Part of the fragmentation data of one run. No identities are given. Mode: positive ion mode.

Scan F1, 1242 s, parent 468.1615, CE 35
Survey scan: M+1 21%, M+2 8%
#m/e	rel. int.
424.2006	100
380.2187	45
406.2789	8
382.2951	5
362.2539	5
450.0291	2
320.3133	2
338.2880	1

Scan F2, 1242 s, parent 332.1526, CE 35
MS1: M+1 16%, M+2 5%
#m/e	rel. int.
193.1139	100
122.0085	96
175.0959	67
181.1627	23
211.0852	21
314.1078	11
133.1708	9
131.1184	9
147.0620	8
163.1188	5
157.1869	5
105.0034	4
323.0149	3
201.0082	3
296.0748	2
315.0906	2
119.1608	1
149.1848	1

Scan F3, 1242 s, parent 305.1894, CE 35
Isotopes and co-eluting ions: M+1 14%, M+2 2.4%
#m/e	rel. int.
198.1133	100
246.0571	79
287.1570	3
218.1671	2
295.9785	1

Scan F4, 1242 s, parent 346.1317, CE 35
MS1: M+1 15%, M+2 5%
#m/e	rel. int.
207.1122	100
189.0699	43
224.9249	22
121.9746	14
179.0950	9
328.1239	6
337.1856	5
163.0627	4
310.1086	3
147.0748	2
300.1265	2
215.1296	2
292.1065	1
266.2139	1

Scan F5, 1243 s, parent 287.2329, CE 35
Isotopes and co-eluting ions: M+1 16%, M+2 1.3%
#m/e	rel. int.
200.1237	100
182.1854	53
132.0264	34
130.1105	23
241.3003	23
201.2587	15
228.2077	10
183.1847	5
269.1959	4
87.0445	3
270.0750	2
268.2456	2
131.0193	2
240.2258	2
258.3025	1
97.0577	1
186.1223	1

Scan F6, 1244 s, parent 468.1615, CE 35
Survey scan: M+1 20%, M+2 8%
#m/e	rel. int.
424.1459	100
380.2724	42
406.2380	10
362.2550	5
382.2145	5
450.2807	2
320.3352	2

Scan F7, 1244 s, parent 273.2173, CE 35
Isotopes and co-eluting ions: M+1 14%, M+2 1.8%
#m/e	rel. int.
114.0925	100
186.1539	2
227.1866	1
130.1112	1
112.1111	1
86.0363	1

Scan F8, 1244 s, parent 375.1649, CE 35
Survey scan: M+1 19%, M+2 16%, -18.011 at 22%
#m/e	rel. int.
357.1509	100
365.7866	96
239.1993	72
243.1013	70
356.3499	53
237.0838	46
238.1812	36
249.0289	35
287.2386	34
251.1749	34
339.1938	27
244.1863	26
240.1889	22
246.1665	21
315.2944	19
127.0922	18
211.1689	18
231.1338	18

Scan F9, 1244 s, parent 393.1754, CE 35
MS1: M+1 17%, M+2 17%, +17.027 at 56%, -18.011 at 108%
#m/e	rel. int.
374.2206	100
375.1907	54
287.1708	12
383.9594	10
288.1866	5
318.1207	5
349.2068	4
248.9844	4
382.9170	4
357.0114	4
260.9413	4
384.7183	3
257.1370	3
347.1172	3
189.0752	3
145.0596	3
348.0872	2
149.0011	2

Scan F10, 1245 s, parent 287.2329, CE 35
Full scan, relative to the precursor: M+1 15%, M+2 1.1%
#m/e	rel. int.
200.1524	100
182.1400	56
132.1672	38
86.0428	27
241.2530	27
130.0556	23
201.2459	14
228.2659	12
242.2989	4
87.1209	3
133.0993	3
112.0923	2
268.9597	2
210.0728	2

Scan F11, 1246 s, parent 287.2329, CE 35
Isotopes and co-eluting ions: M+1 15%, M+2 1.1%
#m/e	rel. int.
201.1772	100
200.1195	46
183.2285	42
242.2741	24
86.0702	19
131.1682	17
133.0535	16
130.1365	16
229.2136	13
228.2465	5
211.0996	2
270.0251	2
241.2065	2

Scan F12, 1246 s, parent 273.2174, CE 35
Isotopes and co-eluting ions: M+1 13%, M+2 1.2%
#m/e	rel. int.
114.0599	100
185.9881	2
86.1166	2
130.1609	2
255.1508	2
132.1730	2
112.0546	2

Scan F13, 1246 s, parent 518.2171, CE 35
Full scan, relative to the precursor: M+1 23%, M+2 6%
#m/e	rel. int.
389.1313	100
179.1692	15
308.1683	15
162.0979	5
443.3173	4
286.1324	4
193.2146	3
500.1933	3
499.1830	1
211.0611	1
175.1658	1
233.1005	1

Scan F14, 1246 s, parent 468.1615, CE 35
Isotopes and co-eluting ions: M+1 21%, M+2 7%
#m/e	rel. int.
424.1864	100
380.2491	45
406.2400	10
362.3179	5
382.3465	4
450.2446	3
320.2750	3
338.2673	1

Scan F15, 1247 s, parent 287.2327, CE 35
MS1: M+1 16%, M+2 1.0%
#m/e	rel. int.
200.1179	100
182.1422	45
132.0759	32
86.0836	25
130.1280	16
201.2379	12
228.1166	8
183.1778	6
133.1398	5
97.1168	2
186.1208	2
112.1513	1
269.2557	1
114.9243	1

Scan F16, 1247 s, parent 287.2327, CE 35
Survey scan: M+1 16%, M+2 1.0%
#m/e	rel. int.
201.2108	100
183.1477	48
200.1397	33
132.0862	21
242.2547	20
86.0599	19
182.1530	19
130.0845	17
229.1578	15
133.1512	14
131.0796	12
228.0605	3
211.2025	2
270.2273	2
97.0669	2
113.1268	1

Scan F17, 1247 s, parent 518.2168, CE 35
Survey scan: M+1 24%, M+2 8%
#m/e	rel. int.
389.1163	100
179.0910	16
308.1111	14
286.2034	5
443.3297	4
161.9970	4
193.1886	3
500.2386	2
211.1231	2
175.1855	2
233.0927	1

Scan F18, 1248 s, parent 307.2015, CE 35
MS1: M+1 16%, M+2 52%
#m/e	rel. int.
120.1306	100
220.1484	73
146.1487	66
192.0967	61
166.1526	59
261.1898	24
202.0453	14
143.1485	12
164.0956	11
145.0207	10
248.2960	9
289.0353	9
206.1983	4
103.0600	4
297.9112	4
128.1180	4
198.1769	3
126.8533	3

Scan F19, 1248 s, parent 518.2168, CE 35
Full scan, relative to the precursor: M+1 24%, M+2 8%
#m/e	rel. int.
389.1334	100
390.1332	16
308.1292	14
179.0502	14
162.0763	4
286.1540	4
443.1543	3
500.1710	2
193.2465	2
309.2117	2
210.9978	1
501.2570	1

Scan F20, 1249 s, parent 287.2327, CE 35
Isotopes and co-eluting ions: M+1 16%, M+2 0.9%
#m/e	rel. int.
200.1041	100
182.2122	58
86.0842	31
132.0830	27
130.0972	20
241.2234	19
228.1662	11
201.1196	11
183.1177	3
133.1555	3
130.9033	1

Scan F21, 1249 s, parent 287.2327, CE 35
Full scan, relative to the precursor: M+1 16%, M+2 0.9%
#m/e	rel. int.
201.1483	100
183.1716	54
200.1617	50
242.2520	32
182.0901	30
86.0520	29
132.1194	27
133.0446	17
130.0556	17
87.1126	11
131.1026	10
228.2893	3
211.0477	2
112.0440	2
209.9283	1
113.9773	1
270.1688	1

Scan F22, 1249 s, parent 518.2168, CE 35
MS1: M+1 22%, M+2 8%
#m/e	rel. int.
389.1128	100
179.1116	15
308.1240	14
286.1984	5
162.1245	4
443.2773	3
193.1302	3
500.0690	3
211.1096	1

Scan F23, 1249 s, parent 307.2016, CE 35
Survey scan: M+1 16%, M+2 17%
#m/e	rel. int.
119.9939	100
220.1815	81
166.1168	73
192.1449	69
146.1058	61
261.1994	29
202.0742	15
143.0348	12
164.1360	11
248.0466	6
103.0515	5
127.9688	4
198.1109	2
287.0597	2
206.1750	2
91.0860	2
145.0020	2
230.0231	1

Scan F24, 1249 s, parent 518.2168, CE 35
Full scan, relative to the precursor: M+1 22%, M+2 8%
#m/e	rel. int.
389.1578	100
390.1652	23
179.0323	15
308.1099	13
162.0684	4
286.1273	4
443.1570	3
309.0811	3
193.2111	3
500.2180	2
444.3191	1
287.3045	1
175.1101	1
180.1062	1
211.0224	1

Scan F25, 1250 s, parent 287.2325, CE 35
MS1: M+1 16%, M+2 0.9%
#m/e	rel. int.
200.1212	100
182.1725	54
132.1082	35
86.0390	29
130.0816	23
241.3025	19
201.2000	12
228.2329	11
242.3044	6
87.1196	3
133.1506	2
97.1086	2
112.1016	1
210.2055	1

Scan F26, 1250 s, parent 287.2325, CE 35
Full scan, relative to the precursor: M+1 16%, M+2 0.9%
#m/e	rel. int.
201.2420	100
183.2255	51
200.1993	43
242.2801	35
132.1399	27
182.1947	27
86.0294	20
133.1385	17
130.0640	17
131.1350	15
229.2887	15
270.2500	2
228.0887	2
241.2516	2
112.1124	1

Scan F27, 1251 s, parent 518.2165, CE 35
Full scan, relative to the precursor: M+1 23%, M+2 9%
#m/e	rel. int.
389.1431	100
179.0439	15
308.1406	14
161.9750	5
286.2004	4
443.2661	4
193.2047	2
500.2635	2
175.1639	2

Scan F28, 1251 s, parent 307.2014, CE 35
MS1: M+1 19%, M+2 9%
#m/e	rel. int.
120.0956	100
220.0934	73
166.0818	72
146.0920	65
192.1327	63
261.1559	27
202.1584	16
143.1573	11
164.1029	10
248.1041	7
206.1254	4
128.0843	4
289.2249	4
130.0993	2
198.1256	1
90.9340	1

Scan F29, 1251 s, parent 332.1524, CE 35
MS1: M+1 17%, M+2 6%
#m/e	rel. int.
193.0679	100
121.9879	82
175.1368	61
181.0768	18
211.0890	17
131.1683	8
201.0533	7
314.1537	5
163.1739	5
147.1274	5
157.1313	5
105.0606	3
119.1317	2
145.0736	1
173.1501	1
129.1125	1

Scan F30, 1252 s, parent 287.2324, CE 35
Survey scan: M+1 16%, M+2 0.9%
#m/e	rel. int.
200.1455	100
182.1453	50
132.0981	40
86.0370	27
130.0595	27
241.2363	24
201.2371	13
228.2250	8
183.2231	6
112.0247	6
242.2019	4
97.0397	3
210.1452	3
133.1439	1
88.0698	1
229.2491	1

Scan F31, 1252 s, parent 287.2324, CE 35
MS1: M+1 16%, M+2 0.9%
#m/e	rel. int.
201.2001	100
183.2115	47
200.2194	42
132.1053	30
242.2836	28
182.1998	20
130.1188	15
131.0222	14
229.2415	13
133.0639	13
270.0676	4
241.1938	3
112.0638	2
210.1603	1
141.1621	1

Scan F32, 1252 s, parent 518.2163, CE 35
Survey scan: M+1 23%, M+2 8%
#m/e	rel. int.
389.1624	100
179.0456	15
308.1566	14
443.2772	5
286.1144	5
162.0567	5
193.1809	3
500.3104	2
211.0308	2

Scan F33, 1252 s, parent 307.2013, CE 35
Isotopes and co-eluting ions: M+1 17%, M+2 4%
#m/e	rel. int.
120.0309	100
192.0811	90
220.0593	85
166.1397	83
146.1090	81
261.2777	35
202.1139	16
248.0566	11
143.0708	10
164.1323	9
103.0490	6
128.0319	4
229.8341	4
206.1313	4
289.2741	4
198.1610	2
262.9966	2
174.2126	2

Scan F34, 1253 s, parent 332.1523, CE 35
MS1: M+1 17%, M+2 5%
#m/e	rel. int.
193.0917	100
122.0278	81
175.1155	56
181.1040	20
211.0438	20
147.1434	7
131.1216	7
314.0836	6
163.0683	5
201.1101	4
157.1676	4
104.9865	3
129.1566	1
149.0390	1
109.1206	1
315.0578	1

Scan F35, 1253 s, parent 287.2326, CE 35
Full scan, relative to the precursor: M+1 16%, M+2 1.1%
#m/e	rel. int.
200.1189	100
182.1584	55
241.2452	35
132.0256	33
86.0645	28
130.1341	22
201.1387	16
228.1624	9
269.0022	4
133.1294	2
87.1094	1
140.1566	1
210.1516	1

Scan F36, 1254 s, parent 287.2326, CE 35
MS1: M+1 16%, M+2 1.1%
#m/e	rel. int.
201.1677	100
183.1555	52
200.1940	43
132.0226	21
86.0881	20
130.0936	19
182.1356	18
133.1171	16
229.1151	11
131.1264	11
228.2009	3
270.1423	2
187.1739	1
112.0020	1

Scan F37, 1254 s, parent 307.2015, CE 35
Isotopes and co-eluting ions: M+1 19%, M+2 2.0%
#m/e	rel. int.
120.0686	100
220.0302	87
146.0505	79
166.0764	72
192.1526	72
261.2658	28
202.1454	15
143.0846	14
164.1525	12
248.1519	7
206.1776	5
102.9695	5
289.2653	4
128.0654	4
298.2733	2
148.0753	2
230.1307	2
156.1180	1

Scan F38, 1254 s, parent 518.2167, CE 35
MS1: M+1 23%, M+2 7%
#m/e	rel. int.
389.1349	100
179.0239	16
308.1345	15
286.2416	5
161.9908	5
193.2220	3
500.1987	3
443.2044	2
175.1835	1
211.0703	1
269.2518	1
233.1941	1

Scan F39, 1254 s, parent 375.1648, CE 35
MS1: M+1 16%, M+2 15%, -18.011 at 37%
#m/e	rel. int.
357.0617	100
249.0025	80
231.0108	43
339.0761	38
321.1416	21
366.1447	18
288.8844	9
356.2876	9
295.0451	9
235.1622	9
338.3455	8
127.0618	8
217.2397	7
313.1477	7
306.9803	7
331.3033	6
271.0266	6
211.2231	5

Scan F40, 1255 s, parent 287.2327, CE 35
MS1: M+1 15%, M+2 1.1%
#m/e	rel. int.
200.1318	100
182.0902	65
241.1903	39
132.0094	36
86.0856	28
130.0481	21
228.2475	11
201.1837	11
242.1895	7
269.1296	6
133.1473	3
158.0233	3
87.0336	2
97.0939	2
172.1903	1

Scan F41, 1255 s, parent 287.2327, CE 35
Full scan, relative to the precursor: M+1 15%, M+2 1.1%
#m/e	rel. int.
201.1500	100
183.2209	41
242.1930	39
200.1447	37
132.1376	25
86.0230	22
130.1039	14
229.2602	13
270.2010	8
131.0550	8
241.2208	7
211.2086	3
112.1412	2
141.1125	2
282.2724	1
113.1109	1
114.0846	1
148.1397	1

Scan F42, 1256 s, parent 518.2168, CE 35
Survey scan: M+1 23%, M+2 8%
#m/e	rel. int.
389.1406	100
179.0998	18
308.1659	16
286.2307	6
162.0942	6
443.2939	3
193.1692	3
211.0751	2
500.2222	2
499.4615	1

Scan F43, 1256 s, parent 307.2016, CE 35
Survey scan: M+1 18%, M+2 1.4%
#m/e	rel. int.
120.0607	100
220.1466	80
192.1367	76
146.1385	68
166.1360	66
261.1674	29
202.1639	19
164.1616	10
145.0370	10
143.0850	9
248.0791	8
289.2325	8
103.0979	6
206.1459	4
247.1166	3
109.0811	3
230.0697	3
265.2409	2

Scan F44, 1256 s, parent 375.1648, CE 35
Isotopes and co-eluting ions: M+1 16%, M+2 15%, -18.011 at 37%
#m/e	rel. int.
357.0573	100
248.9667	83
339.1188	42
230.9933	39
366.3057	29
321.0842	23
356.3707	16
127.0588	11
211.2021	10
271.1591	10
289.1720	10
313.2053	9
258.1409	8
235.2247	8
205.2281	8
331.1047	7
217.1175	6
295.0502	6

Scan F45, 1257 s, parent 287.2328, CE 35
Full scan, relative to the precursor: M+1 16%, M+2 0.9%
#m/e	rel. int.
200.1779	100
182.1357	61
241.2036	45
132.0747	35
86.1211	32
130.1025	24
201.1537	14
228.0938	13
242.3024	7
269.1098	7
210.0947	5
229.0612	4
87.0522	3
131.1424	2
231.1887	2
98.0638	2
126.1539	2
158.1209	1

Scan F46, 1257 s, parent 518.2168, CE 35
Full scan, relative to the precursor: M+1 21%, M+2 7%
#m/e	rel. int.
389.1708	100
179.0902	15
308.1128	13
162.0807	6
286.0952	6
443.1566	3
193.1680	3
211.1239	2
500.2270	2
175.1468	1
269.1711	1

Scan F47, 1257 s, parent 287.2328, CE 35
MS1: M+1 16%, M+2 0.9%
#m/e	rel. int.
242.1167	100
183.1829	96
200.1745	70
182.1695	41
132.1244	39
86.0405	39
130.1020	30
87.1148	23
270.3037	17
228.2050	7
243.2322	3
114.1485	3
211.2393	3
97.0030	3
206.8037	2
115.0724	2
271.2153	2
145.0710	2

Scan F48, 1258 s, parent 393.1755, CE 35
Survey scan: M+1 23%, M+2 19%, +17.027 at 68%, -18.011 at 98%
#m/e	rel. int.
375.0924	100
174.1094	42
374.3283	37
146.1778	24
289.2374	22
357.0072	21
383.3837	13
270.9637	13
364.2712	11
349.1534	11
338.9939	10
192.1586	9
346.2570	9
175.1859	9
249.1269	9
231.0773	9
384.1377	8
347.1862	8

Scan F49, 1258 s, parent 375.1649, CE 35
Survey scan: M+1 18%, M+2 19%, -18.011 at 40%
#m/e	rel. int.
357.1521	100
249.0488	56
339.0705	36
356.3821	33
366.4143	28
321.0625	20
231.1019	19
271.2452	15
205.0207	15
313.3143	13
175.1869	12
331.1915	11
352.0369	9
329.1323	9
211.0576	8
235.1150	8
241.1955	8
315.2483	8

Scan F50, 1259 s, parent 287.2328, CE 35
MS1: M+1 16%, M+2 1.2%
#m/e	rel. int.
200.1398	100
182.1691	45
132.1038	34
241.2055	29
86.0627	26
130.1030	19
201.2271	13
269.0482	8
228.2831	7
183.1890	4
133.1624	2
229.2295	1
97.0998	1
270.2266	1
112.1112	1
209.8644	1

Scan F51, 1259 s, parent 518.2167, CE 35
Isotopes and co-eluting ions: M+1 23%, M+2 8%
#m/e	rel. int.
389.1309	100
179.0266	17
308.2387	14
286.0652	6
162.0591	6
443.2675	4
500.2172	3
193.2494	3
211.0040	3
269.2023	1
175.1947	1

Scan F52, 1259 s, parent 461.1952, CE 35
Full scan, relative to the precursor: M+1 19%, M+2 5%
#m/e	rel. int.
251.0687	100
332.0966	83
193.1762	12
175.0601	8
443.2342	6
234.1984	5
210.9908	2
188.0524	2
181.1379	2
314.0907	2
233.1856	1
452.0357	1
444.2161	1

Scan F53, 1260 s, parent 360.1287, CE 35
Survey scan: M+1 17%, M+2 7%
#m/e	rel. int.
248.9293	100
266.0856	42
231.0123	15
144.9366	7
127.0581	3
342.2180	2
289.0092	2
189.1062	1

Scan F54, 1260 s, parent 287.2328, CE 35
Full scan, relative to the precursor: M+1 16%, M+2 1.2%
#m/e	rel. int.
201.1435	100
183.2065	52
242.2735	42
200.0808	38
86.0719	30
132.1165	27
182.2326	23
133.1165	17
229.1093	15
130.0669	14
131.1092	13
270.2785	10
228.0038	7
210.9409	3
241.2643	3
114.0773	3
244.2523	2
97.0584	2

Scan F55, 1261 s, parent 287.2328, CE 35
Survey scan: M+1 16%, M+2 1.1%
#m/e	rel. int.
200.2072	100
182.0797	51
241.2461	33
132.1177	30
86.0098	27
130.0174	18
201.1712	11
228.2248	7
183.1639	5
269.1573	5
242.1776	4
268.2211	2
112.0676	2
270.1555	2
114.1364	2
133.1473	2
229.1307	1
96.9901	1

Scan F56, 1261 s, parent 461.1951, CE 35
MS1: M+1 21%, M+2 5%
#m/e	rel. int.
251.0967	100
332.0939	81
193.1356	11
175.0624	7
443.0794	6
234.1259	5
188.0034	3
211.1066	2
181.0859	2
444.1705	1
233.0488	1
286.1441	1

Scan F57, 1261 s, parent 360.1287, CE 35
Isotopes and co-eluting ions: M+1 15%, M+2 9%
#m/e	rel. int.
248.9823	100
266.0446	52
231.0818	18
144.8904	10
127.0370	3
289.0199	3
342.1791	2

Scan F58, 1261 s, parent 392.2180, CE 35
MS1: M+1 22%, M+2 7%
#m/e	rel. int.
174.0607	100
146.1049	57
364.2771	31
202.1357	23
192.2226	18
212.1674	17
346.2624	15
237.1653	15
220.0354	12
374.1662	12
305.1212	8
114.1314	8
163.0472	6
287.2681	6
191.1121	5
229.2677	5
209.1824	5
360.2684	4

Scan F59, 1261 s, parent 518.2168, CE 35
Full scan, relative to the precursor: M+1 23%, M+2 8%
#m/e	rel. int.
389.1094	100
179.1631	16
308.1087	13
500.1785	5
286.1556	5
162.0745	5
443.3279	3
193.1886	3
211.1372	3
490.2339	3
508.4074	2
269.1391	2
499.2273	2
498.2619	1
175.1445	1
181.0792	1

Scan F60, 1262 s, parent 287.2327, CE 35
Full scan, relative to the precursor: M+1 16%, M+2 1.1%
#m/e	rel. int.
200.0940	100
182.1592	46
132.0427	36
241.1912	36
86.0080	28
130.0622	19
201.0894	13
228.1642	12
269.1745	8
183.2203	7
242.2614	7
87.0884	3
270.1622	3
229.2592	2
210.0822	2
115.9092	2
264.0952	2
139.1078	1

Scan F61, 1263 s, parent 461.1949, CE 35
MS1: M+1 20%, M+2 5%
#m/e	rel. int.
251.0635	100
332.1071	76
193.1049	12
175.1962	8
234.1357	5
443.1855	4
188.1551	2
211.1138	2
181.1175	2
286.1683	1

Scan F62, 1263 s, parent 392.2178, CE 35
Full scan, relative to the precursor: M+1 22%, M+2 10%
#m/e	rel. int.
174.0720	100
146.0550	52
364.2235	28
202.1544	25
192.1591	19
237.1504	14
346.3537	13
220.0068	12
212.1189	11
374.1124	10
163.0510	9
114.0665	7
287.0636	7
229.1122	6
191.2118	5
184.1041	5
305.2089	4
148.1085	4

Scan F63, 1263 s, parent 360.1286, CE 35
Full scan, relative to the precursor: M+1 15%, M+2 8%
#m/e	rel. int.
248.9459	100
266.0674	45
231.0471	14
144.9982	8
127.1159	3
289.0902	2
342.3006	1

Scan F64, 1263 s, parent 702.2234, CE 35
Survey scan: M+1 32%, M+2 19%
#m/e	rel. int.
683.2750	100
684.2322	92
581.3871	46
681.3593	27
682.2465	22
693.3401	17
658.3875	16
673.2139	14
664.6133	11
692.4750	11
472.2836	10
640.5432	10
572.4442	10
530.5737	9
685.2634	8
539.0855	8
694.6580	8
652.6489	8

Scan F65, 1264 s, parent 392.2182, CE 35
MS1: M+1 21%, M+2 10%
#m/e	rel. int.
174.0641	100
146.1242	70
364.3324	27
202.0182	24
192.1237	18
212.0939	18
237.1261	18
175.1533	14
220.0977	11
346.1994	10
374.2056	9
287.1753	9
148.0427	8
229.1871	7
305.0763	7
163.0602	7
120.0296	6
147.1337	6

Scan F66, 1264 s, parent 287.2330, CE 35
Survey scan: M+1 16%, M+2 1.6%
#m/e	rel. int.
200.1337	100
182.2284	49
241.2964	33
86.0383	24
130.0627	24
228.2603	10
269.1605	4
210.0647	3
112.1275	2
200.9612	1
186.1412	1

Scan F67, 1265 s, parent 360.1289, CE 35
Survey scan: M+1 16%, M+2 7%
#m/e	rel. int.
248.9910	100
266.1415	51
231.0397	17
145.0537	8
127.0707	3
289.0641	3
247.1657	1

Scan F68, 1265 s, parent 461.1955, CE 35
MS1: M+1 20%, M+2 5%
#m/e	rel. int.
251.0907	100
332.0492	76
193.2098	11
175.0869	8
443.1783	6
234.0580	4
211.0903	2
188.0570	2
181.2355	2
444.1941	1
451.8039	1

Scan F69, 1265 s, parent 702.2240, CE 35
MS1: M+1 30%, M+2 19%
#m/e	rel. int.
684.2343	100
683.2409	80
581.1935	41
693.1506	23
682.2389	19
681.2181	16
572.1602	16
692.2011	15
360.1240	10
639.3458	9
535.3029	9
530.6555	9
657.2361	8
655.3462	8
656.2236	8
539.3275	7
658.3757	7
670.5434	7

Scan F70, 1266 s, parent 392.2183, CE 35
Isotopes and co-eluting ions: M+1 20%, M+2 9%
#m/e	rel. int.
174.0999	100
146.0595	60
202.0841	28
364.2383	26
192.0656	22
259.0985	21
346.2586	19
212.1670	15
237.0923	12
219.9963	12
175.0908	10
374.1901	7
163.1354	6
287.1202	6
191.0385	6
120.1096	5
148.1228	5
209.2469	5

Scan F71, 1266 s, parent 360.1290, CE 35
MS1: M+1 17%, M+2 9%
#m/e	rel. int.
248.9816	100
266.0101	57
231.0344	18
145.0448	10
127.1093	3
289.0601	2
342.2448	1

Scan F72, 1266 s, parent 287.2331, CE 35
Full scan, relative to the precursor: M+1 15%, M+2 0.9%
#m/e	rel. int.
200.1669	100
182.0828	50
132.0540	31
86.0583	29
241.2473	24
130.0870	20
228.2204	12
269.1188	4
210.0969	2
112.0778	2

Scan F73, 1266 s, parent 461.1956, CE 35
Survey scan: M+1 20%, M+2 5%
#m/e	rel. int.
251.0704	100
332.0887	69
193.1667	9
175.1399	7
443.1095	5
234.0854	4
188.1042	2
210.9923	2
181.1489	2
444.1762	1
451.4937	1

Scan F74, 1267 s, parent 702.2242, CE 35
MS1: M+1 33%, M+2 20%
#m/e	rel. int.
684.2924	100
683.3799	83
581.3650	43
692.5967	26
682.3934	17
693.3320	15
681.1822	14
655.1050	12
658.2184	12
360.1423	12
656.1691	11
673.2603	11
472.2741	11
657.2742	10
640.5242	9
669.7234	8
666.3335	7
616.0591	7

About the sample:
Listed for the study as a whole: Physcomitrium patens, blank sample
MS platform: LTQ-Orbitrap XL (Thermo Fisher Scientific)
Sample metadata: tissue: gametophore; treatment: 18O treatment; organism: Physcomitrium patens
Project: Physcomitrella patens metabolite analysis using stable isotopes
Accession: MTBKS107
